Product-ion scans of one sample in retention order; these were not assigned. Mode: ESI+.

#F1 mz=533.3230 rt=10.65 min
259.237; 658
273.182; 950
278.101; 585
295.080; 585
335.683; 609
339.282; 853
381.212; 682
420.308; 901
433.240; 609
441.280; 999

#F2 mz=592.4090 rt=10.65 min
192.087; 428
210.086; 347
242.144; 278
383.206; 428
420.300; 405
434.246; 370
447.790; 451
494.414; 324
575.307; 324
592.404; 999

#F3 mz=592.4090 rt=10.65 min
188.048; 217
233.193; 276
273.130; 164
351.203; 182
397.195; 317
477.264; 211
485.213; 200
523.966; 311
545.423; 211
592.415; 999

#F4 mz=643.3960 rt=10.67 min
133.085; 999
140.063; 491
141.137; 648
266.146; 806
296.143; 929
459.288; 929
503.333; 683
521.163; 806
576.298; 947
615.865; 543

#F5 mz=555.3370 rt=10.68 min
89.063; 999
116.071; 409
133.085; 655
167.114; 508
201.255; 426
267.118; 377
301.118; 540
306.134; 540
447.350; 540
450.994; 622

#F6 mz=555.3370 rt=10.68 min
117.088; 730
133.086; 884
277.101; 711
355.131; 442
382.966; 730
411.241; 769
427.273; 442
442.262; 999
470.243; 519
555.330; 942

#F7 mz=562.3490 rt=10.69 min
137.131; 557
195.098; 423
303.205; 480
317.015; 423
347.172; 749
363.229; 423
433.121; 461
438.169; 442
464.946; 538
524.987; 999

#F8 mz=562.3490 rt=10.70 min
80.953; 711
81.072; 533
226.191; 866
235.147; 533
292.071; 777
312.755; 533
378.425; 999
386.234; 622
400.333; 755
499.219; 622

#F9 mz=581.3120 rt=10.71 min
112.110; 999
278.051; 736
292.102; 736
435.024; 631
435.264; 788
435.397; 736
449.031; 946
472.162; 919
475.007; 631
568.348; 736

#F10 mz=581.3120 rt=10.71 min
79.057; 500
144.072; 500
169.048; 539
265.117; 739
342.239; 999
351.182; 480
356.196; 480
451.962; 659
491.322; 559
563.511; 500

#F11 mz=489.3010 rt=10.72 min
159.075; 110
206.161; 177
310.795; 181
315.159; 194
319.208; 203
321.036; 212
347.080; 221
393.220; 274
449.271; 999
484.109; 106

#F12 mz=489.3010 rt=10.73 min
107.970; 177
181.057; 115
185.047; 102
248.160; 128
331.144; 92
344.235; 92
367.820; 108
449.255; 821
449.275; 999
449.302; 145

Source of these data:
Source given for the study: cover crops
Preparation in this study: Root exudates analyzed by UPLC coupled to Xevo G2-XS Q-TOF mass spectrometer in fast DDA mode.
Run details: material: root exudate
Project: CoverCrop RootExudates LCMS/MS DDA
Keywords: cover crops
